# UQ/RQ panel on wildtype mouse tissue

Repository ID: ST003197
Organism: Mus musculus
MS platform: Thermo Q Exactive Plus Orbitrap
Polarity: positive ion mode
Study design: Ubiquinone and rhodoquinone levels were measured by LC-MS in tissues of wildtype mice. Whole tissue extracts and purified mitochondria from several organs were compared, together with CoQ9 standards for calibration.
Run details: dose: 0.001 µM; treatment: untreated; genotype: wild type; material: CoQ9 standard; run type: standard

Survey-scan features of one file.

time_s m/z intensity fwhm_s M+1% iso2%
163 630.6 1.8e4 16 - -
164 603.5 2.0e4 1 45 -
164 605.5 9.2e3 2 - -
165 629.5 4.8e4 21 - -
165 651.5 1.4e4 62 - -
165 605.5 9.4e3 2 - -
165 909.5 3.1e4 5 - -
165 817.7 1.0e4 4 - -
166 605.5 9.4e3 1 - -
166 625.5 1.6e4 2 - -
167 801.7 3.2e4 16 - -
168 603.5 2.0e4 1 - -
169 925.5 1.2e4 56 - -
169 838.6 1.2e4 2 - -
170 625.5 1.3e4 2 - -
170 605.5 1.0e4 3 - -
171 625.5 1.5e4 1 - -
171 630.5 1.5e4 2 - -
171 817.7 9.9e3 2 - -
172 625.5 1.3e4 1 - -
172 735.6 1.6e4 2 - -
172 603.5 1.8e4 2 47 -
172 715.5 1.1e4 4 - -
173 887.6 6.9e4 42 - -
173 909.5 2.7e4 2 - -
173 601.5 2.0e4 21 - -
173 714.5 2.2e4 4 - -
174 817.7 9.5e3 1 - -
174 719.4 9.5e3 5 62 -
174 625.5 1.6e4 3 - -
174 603.5 1.9e4 3 - -
176 625.5 1.4e4 2 - -
176 605.5 9.4e3 1 - -
176 817.7 9.8e3 1 - -
176 909.5 2.8e4 3 - -
177 628.5 7.1e4 5 - -
177 838.6 1.4e4 3 - -
177 603.5 2.0e4 3 - -
177 701.4 9.4e3 3 - -
177 630.6 1.9e4 53 - -
